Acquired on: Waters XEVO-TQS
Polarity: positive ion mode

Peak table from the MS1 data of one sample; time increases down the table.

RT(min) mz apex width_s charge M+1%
17.19 207.039 3.5e6 51 - -
17.19 183.800 3.4e6 35 - -
17.19 210.176 3.3e6 47 - -
17.19 280.085 2.9e6 19 - -
17.19 185.144 2.9e6 25 - -
17.25 206.975 3.7e6 60 - -
17.25 154.798 3.2e6 22 - -
17.25 601.431 3.2e6 54 - -
17.25 228.038 3.0e6 47 - -
17.30 275.284 4.6e6 79 - -
17.30 184.184 4.4e6 47 - -
17.30 167.154 4.3e6 165 - -
17.30 141.866 4.2e6 79 - -
17.30 138.024 4.1e6 19 - -
17.30 361.450 3.7e6 22 - -
17.30 142.186 3.7e6 66 - -
17.30 276.052 3.6e6 41 - -
17.30 667.296 3.2e6 28 - -
17.35 111.006 4.3e6 63 - -
17.35 111.262 4.2e6 60 - -
17.35 336.676 4.1e6 79 - -
17.35 181.367 3.8e6 76 - -
17.35 122.403 3.3e6 44 - -
17.35 137.960 3.2e6 19 - -
17.40 147.308 3.8e6 85 - -
17.40 224.005 3.5e6 19 - -
17.40 313.054 3.2e6 25 - -
17.46 364.267 4.0e6 57 - -
17.46 276.116 3.9e6 76 - -
17.46 155.310 3.4e6 44 - -
17.46 167.282 3.4e6 38 - -
17.46 201.790 3.3e6 32 - -
17.51 339.045 4.3e6 28 - -
17.51 339.109 4.1e6 35 - -
17.51 224.261 3.9e6 25 - -
17.51 338.981 3.9e6 28 - -
17.51 339.493 3.3e6 22 - -
17.56 339.429 4.1e6 25 - -
17.56 152.877 4.0e6 82 - -
17.56 182.776 4.0e6 142 - -
17.56 171.188 3.8e6 38 - -
17.56 353.960 3.5e6 41 - -
17.62 183.928 5.2e6 98 - -
17.62 339.301 4.9e6 22 - -
17.62 181.943 4.8e6 13 - -
17.62 193.083 4.7e6 19 - -
17.62 346.470 4.4e6 25 - -
17.62 163.057 4.3e6 22 - -
17.62 195.132 4.2e6 32 - -
17.62 338.853 3.5e6 19 - -
17.62 190.906 3.5e6 44 - -
17.62 98.009 3.2e6 16 - -
17.67 337.124 5.2e6 263 - -
17.67 182.327 4.9e6 190 - -
17.67 111.134 4.6e6 76 - -
17.67 194.940 4.4e6 127 - -
17.67 363.883 4.2e6 70 - -
17.67 201.150 3.9e6 89 - -
17.67 191.034 3.8e6 28 - -
17.67 167.218 3.6e6 85 - -
17.67 207.232 3.5e6 22 - -
17.67 201.854 3.2e6 32 - -
17.72 181.751 4.6e6 22 - -
17.72 111.070 4.4e6 25 - -
17.72 339.365 4.0e6 35 - -
17.72 201.918 3.9e6 25 - -
17.72 193.147 3.7e6 35 - -
17.72 164.722 3.1e6 19 - -
17.72 334.307 3.1e6 25 - -
17.77 331.683 5.0e6 85 - -
17.77 209.856 4.8e6 111 - -
17.77 155.246 4.7e6 82 - -
17.77 227.974 4.3e6 95 - -
17.77 192.891 3.8e6 54 - -
17.77 59.979 3.8e6 79 - -
17.77 139.369 3.4e6 22 - -
17.77 227.142 3.1e6 22 - -
17.83 148.844 4.3e6 82 - -
17.83 149.036 4.0e6 57 - -
17.83 207.103 3.9e6 63 - -
17.83 153.262 3.8e6 28 - -
17.83 149.228 3.7e6 63 - -
17.83 149.164 3.2e6 22 - -
17.83 152.109 3.2e6 32 - -
17.88 195.196 4.6e6 79 - -
17.88 111.198 4.4e6 28 - -
17.88 60.235 4.4e6 76 - -
17.88 60.171 4.3e6 89 - -
17.88 165.682 3.9e6 95 - -
17.88 276.308 3.7e6 41 - -
17.88 269.010 3.4e6 28 - -
17.88 97.817 3.0e6 22 - -
17.93 183.992 3.9e6 41 - -
17.93 190.970 3.8e6 76 - -
17.93 110.110 3.6e6 54 - -
17.98 139.305 4.5e6 168 - -
17.98 209.216 4.5e6 41 - -
17.98 114.144 4.4e6 25 - -
17.98 354.152 4.0e6 98 - -
17.98 211.137 3.9e6 44 - -
17.98 207.039 3.6e6 32 - -
17.98 209.792 3.5e6 13 - -
18.04 144.491 5.0e6 152 - -
18.04 141.866 4.2e6 22 - -
18.04 118.177 4.1e6 76 - -
18.04 167.282 3.9e6 38 - -
18.04 166.962 3.8e6 66 - -
18.04 295.129 3.7e6 60 - -
18.04 239.177 3.7e6 47 - -
18.04 132.454 3.7e6 44 - -
18.04 276.244 3.5e6 22 - -
18.04 363.819 3.5e6 22 - -
18.04 224.133 3.4e6 22 - -
18.04 173.941 2.8e6 22 - -
18.09 138.024 3.8e6 22 - -
18.09 114.080 3.5e6 47 - -
18.09 212.033 3.4e6 22 - -
18.14 361.002 5.0e6 44 - -
18.14 354.024 4.9e6 47 - -
18.14 181.367 3.6e6 35 - -
18.14 275.860 3.5e6 22 - -
18.14 354.408 3.4e6 32 - -
18.14 152.877 3.3e6 22 - -
18.20 228.230 4.7e6 54 - -
18.20 166.706 4.2e6 28 - -
18.20 228.294 4.2e6 41 - -
18.20 326.946 3.9e6 25 - -
18.20 118.113 3.8e6 28 - -
18.20 166.770 3.6e6 25 - -
18.20 113.951 3.4e6 28 - -
18.20 280.085 3.3e6 47 - -
18.20 360.938 3.3e6 19 - -
18.25 182.840 4.5e6 123 - -
18.25 142.122 4.3e6 28 - -
18.25 165.234 4.2e6 22 - -
18.25 305.564 4.1e6 28 - -
18.25 164.978 3.8e6 114 - -
18.25 194.876 3.8e6 13 - -
18.25 279.957 3.5e6 54 - -
18.25 368.236 3.5e6 41 - -
18.25 171.124 3.5e6 28 - -
18.25 269.074 3.1e6 25 - -
18.30 148.908 3.9e6 47 - -
18.30 346.470 3.5e6 22 - -
18.30 247.180 3.5e6 38 - -
18.35 278.613 5.0e6 146 - -
18.35 125.412 4.5e6 127 - -
18.35 276.180 4.3e6 70 - -
18.35 111.262 4.2e6 47 - -
18.35 207.296 3.9e6 32 - -
18.35 239.113 3.9e6 16 - -
18.35 295.257 3.7e6 47 - -
18.35 153.070 3.4e6 32 - -
18.35 295.001 3.3e6 22 - -
18.35 207.232 3.3e6 41 - -
18.41 170.996 4.5e6 51 - -
18.41 126.308 4.2e6 44 - -
18.41 195.260 4.0e6 117 - -
18.41 151.981 4.0e6 32 - -
18.41 162.993 3.8e6 114 - -
18.41 193.147 3.7e6 32 - -
18.41 152.941 3.1e6 25 - -
18.46 337.828 4.5e6 25 - -
18.46 243.403 4.3e6 19 - -
18.46 333.795 3.4e6 32 - -
18.51 338.597 5.2e6 19 - -
18.51 127.140 4.2e6 38 - -
18.51 207.167 4.0e6 54 - -
18.51 114.208 3.7e6 28 - -
18.51 364.331 3.3e6 25 - -
18.56 364.203 4.6e6 63 - -
18.56 183.288 4.2e6 41 - -
18.56 138.088 4.1e6 108 - -
18.56 167.090 3.7e6 28 - -
18.56 336.740 3.7e6 41 - -
18.56 152.045 3.7e6 25 - -
18.56 206.847 3.5e6 16 - -
18.62 165.042 4.4e6 139 - -
18.62 210.881 4.3e6 16 - -
18.62 126.116 4.2e6 108 - -
18.62 227.270 4.0e6 35 - -
18.62 313.246 3.8e6 70 - -
18.62 274.644 3.7e6 54 - -
18.62 152.813 3.5e6 51 - -
18.62 353.960 3.4e6 25 - -
18.67 275.284 5.1e6 183 - -
18.67 153.198 4.7e6 54 - -
18.67 114.272 4.6e6 85 - -
18.67 239.049 4.5e6 44 - -
18.67 164.850 4.3e6 82 - -
18.67 193.211 4.3e6 38 - -
18.67 185.144 3.7e6 25 - -
18.67 170.868 3.5e6 47 - -
18.67 154.222 3.4e6 35 - -
18.72 279.893 5.0e6 41 - -
18.72 150.957 4.5e6 28 - -
18.72 98.138 4.0e6 57 - -
18.72 138.216 4.0e6 35 - -
18.72 276.052 4.0e6 70 - -
18.72 153.134 3.6e6 82 - -
